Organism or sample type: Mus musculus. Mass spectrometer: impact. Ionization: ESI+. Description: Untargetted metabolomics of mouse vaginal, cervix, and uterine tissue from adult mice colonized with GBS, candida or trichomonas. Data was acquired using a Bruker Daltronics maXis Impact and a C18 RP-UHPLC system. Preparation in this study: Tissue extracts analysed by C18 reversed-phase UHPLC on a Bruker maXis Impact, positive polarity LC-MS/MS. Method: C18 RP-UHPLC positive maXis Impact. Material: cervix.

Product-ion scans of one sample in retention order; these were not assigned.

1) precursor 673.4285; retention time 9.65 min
peak_mz | int
---: | ---:
129.982 | 7
158.957 | 6
184.066 | 7
226.946 | 8
265.953 | 7
629.359 | 7
670.453 | 6
671.385 | 5
671.461 | 6
673.428 | 100

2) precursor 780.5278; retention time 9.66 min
peak_mz | int
---: | ---:
86.093 | 13
146.977 | 85
164.986 | 6
184.067 | 100
185.070 | 6
575.485 | 15
576.490 | 7
577.498 | 12
578.504 | 3
597.466 | 33
598.470 | 12
599.482 | 18
600.490 | 5
721.457 | 32
722.459 | 16
723.466 | 21
724.474 | 7
780.529 | 52

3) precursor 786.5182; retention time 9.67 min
peak_mz | int
---: | ---:
86.094 | 2
124.996 | 3
146.976 | 16
184.067 | 100
185.069 | 8
577.509 | 3
578.502 | 3
599.479 | 5
600.486 | 7
647.484 | 6
648.483 | 3
723.470 | 3
724.474 | 7
725.474 | 3
782.540 | 4
783.545 | 13
784.550 | 6
786.518 | 6

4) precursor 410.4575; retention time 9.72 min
peak_mz | int
---: | ---:
163.011 | 5
184.066 | 14
410.459 | 100

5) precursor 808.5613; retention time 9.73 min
peak_mz | int
---: | ---:
86.095 | 3
146.977 | 19
184.067 | 100
185.071 | 6
601.502 | 2
622.469 | 3
623.481 | 7
624.482 | 2
625.499 | 3
627.510 | 4
746.457 | 2
747.465 | 5
748.480 | 2
749.485 | 4
805.529 | 4
806.542 | 10
808.557 | 10

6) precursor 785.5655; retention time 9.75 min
peak_mz | int
---: | ---:
86.094 | 3
146.977 | 24
184.067 | 100
185.071 | 6
577.501 | 8
578.507 | 3
598.469 | 2
599.480 | 13
600.485 | 5
647.484 | 2
723.469 | 13
724.477 | 6
782.443 | 2
782.543 | 24
783.543 | 15
785.566 | 2

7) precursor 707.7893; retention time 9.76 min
peak_mz | int
---: | ---:
184.066 | 100
185.070 | 4
528.458 | 5
547.442 | 5
652.442 | 7
707.785 | 60

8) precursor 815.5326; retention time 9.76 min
peak_mz | int
---: | ---:
86.094 | 2
146.977 | 5
184.067 | 100
185.070 | 11
186.071 | 2
207.989 | 2
627.516 | 3
628.520 | 2
673.493 | 2
755.483 | 2
756.477 | 2
780.527 | 2
782.545 | 2
812.491 | 11
812.574 | 3
813.487 | 6
813.683 | 3
815.537 | 52

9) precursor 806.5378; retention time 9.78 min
peak_mz | int
---: | ---:
86.094 | 5
146.976 | 32
184.067 | 100
185.070 | 6
599.482 | 3
601.503 | 6
621.469 | 10
622.472 | 7
623.484 | 10
624.486 | 5
625.499 | 7
745.450 | 8
746.455 | 6
747.467 | 12
748.470 | 7
749.484 | 7
804.529 | 14
806.538 | 20

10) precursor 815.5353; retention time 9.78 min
peak_mz | int
---: | ---:
117.087 | 2
124.998 | 2
146.976 | 9
158.958 | 2
184.066 | 100
185.070 | 14
186.071 | 2
207.992 | 3
226.944 | 2
755.465 | 3
756.482 | 3
780.523 | 2
811.571 | 2
812.489 | 12
812.591 | 7
813.495 | 7
813.664 | 2
815.537 | 82

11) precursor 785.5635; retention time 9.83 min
peak_mz | int
---: | ---:
86.094 | 3
146.976 | 21
164.987 | 2
184.067 | 100
185.070 | 6
577.502 | 6
578.504 | 3
598.471 | 2
599.480 | 12
600.485 | 5
723.469 | 13
724.472 | 5
781.533 | 2
782.540 | 19
783.546 | 11
785.562 | 3

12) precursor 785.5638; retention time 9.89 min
peak_mz | int
---: | ---:
86.094 | 4
146.976 | 21
164.004 | 2
184.067 | 100
185.070 | 6
577.499 | 6
578.509 | 2
598.465 | 2
599.481 | 10
600.487 | 4
645.467 | 3
723.470 | 9
724.471 | 5
782.542 | 20
783.543 | 7
785.567 | 3
